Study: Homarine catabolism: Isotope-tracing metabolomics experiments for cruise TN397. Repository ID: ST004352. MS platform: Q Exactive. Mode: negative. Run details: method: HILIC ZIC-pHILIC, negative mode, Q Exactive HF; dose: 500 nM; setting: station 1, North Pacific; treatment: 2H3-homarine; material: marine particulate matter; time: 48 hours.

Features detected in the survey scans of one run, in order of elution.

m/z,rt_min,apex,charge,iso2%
238.1276,0.69,5.6e4,-,-
61.0269,0.71,1.0e5,-,-
283.6374,0.71,4.5e4,-,-
199.1700,0.74,5.6e4,-,-
96.9087,0.77,1.5e5,-,-
210.0784,0.77,7.1e4,-,-
188.0574,0.77,7.1e4,-,-
80.0242,0.77,5.9e4,-,-
154.0613,0.77,4.2e4,-,-
211.9122,0.79,9.4e4,-,-
180.9418,0.79,6.1e4,-,-
212.2356,0.79,5.8e4,-,-
212.0182,0.79,4.4e4,-,-
260.8734,0.80,6.4e4,-,-
91.0389,0.80,5.2e4,-,-
143.0355,0.80,5.0e4,-,-
123.9819,0.80,4.5e4,-,-
196.0624,0.82,6.8e4,-,-
117.0910,0.83,8.2e4,-,-
99.0440,0.83,4.8e4,-,-
84.0443,0.85,8.6e4,-,-
293.1764,0.86,5.3e4,-,-
115.0026,0.88,7.2e4,-,-
238.1275,0.88,5.9e4,-,-
227.2016,0.88,5.7e4,-,-
76.9868,0.89,3.4e5,-,-
104.0243,0.91,1.6e5,-,-
155.0355,0.91,9.9e4,-,-
134.0588,0.91,8.7e4,-,-
239.1062,0.91,6.2e4,-,-
226.9923,0.91,5.9e4,-,-
128.0343,0.91,5.2e4,-,-
151.0392,0.91,4.2e4,-,-
213.0891,0.92,1.3e5,-,-
142.0401,0.92,8.5e4,-,-
201.0777,0.92,6.9e4,-,-
176.0823,0.92,5.9e4,-,-
134.0543,0.92,4.4e4,-,-
97.9584,0.94,3.0e5,-,-
248.7663,0.94,7.7e4,-,-
96.9414,0.94,6.9e4,-,-
117.0448,0.95,8.1e4,-,-
117.0198,0.95,8.0e4,-,-
123.0189,0.95,6.1e4,-,-
136.9391,0.95,5.2e4,-,-
147.0303,0.97,9.1e4,-,-
203.0932,0.97,6.0e4,-,-
91.0389,0.97,4.4e4,-,-
99.0553,0.97,3.9e4,-,-
256.2364,0.98,1.4e5,-,-
76.0028,0.98,1.3e5,-,-
156.0559,0.98,1.0e5,-,-
61.0270,0.98,8.8e4,-,-
228.0887,0.98,7.5e4,-,-
119.0353,0.98,7.5e4,-,-
196.0623,0.98,6.8e4,-,-
96.0444,0.98,5.8e4,-,-
215.0096,0.98,5.0e4,-,-
61.0045,1.00,1.1e5,-,-
239.1400,1.00,7.0e4,-,-
112.0141,1.00,5.7e4,-,-
115.0754,1.01,2.4e5,-,-
174.0666,1.01,9.0e4,-,-
164.0458,1.01,8.6e4,-,-
112.0505,1.01,8.2e4,-,-
137.0459,1.01,8.0e4,-,-
187.0733,1.01,6.4e4,-,-
224.9062,1.01,6.1e4,-,-
221.1544,1.03,6.3e4,-,-
100.9845,1.07,3.6e5,-,-
211.9118,1.09,5.8e4,-,-
170.9962,1.09,5.5e4,-,-
152.0457,1.10,6.6e4,-,-
125.0709,1.10,4.1e4,-,-
97.0087,1.12,1.1e5,-,-
249.1781,1.12,5.9e4,-,-
212.2357,1.12,5.5e4,-,-
109.0509,1.13,7.2e4,-,-
61.0368,1.13,6.4e4,-,-
61.0271,1.15,1.1e5,-,-
61.0020,1.17,2.4e5,-,-
206.0464,1.17,5.8e4,-,-
91.0389,1.17,5.1e4,-,-
191.0931,1.18,5.8e4,-,-
121.0590,1.18,5.2e4,-,-
73.0157,1.20,8.4e4,-,-
139.0504,1.20,6.5e4,-,-
146.0543,1.20,5.6e4,-,-
115.0138,1.20,4.6e4,-,-
146.0463,1.21,7.5e4,-,-
401.0281,1.23,6.3e4,-,-
61.0361,1.24,1.0e5,-,-
298.9431,1.26,3.6e5,-,-
101.0233,1.26,5.3e4,-,-
83.0433,1.26,4.3e4,-,-
351.0452,1.27,2.2e5,-,-
365.0605,1.27,1.0e5,-,-
265.1483,1.27,6.5e4,-,-
329.0793,1.27,6.5e4,-,-
137.0459,1.27,5.9e4,-,-
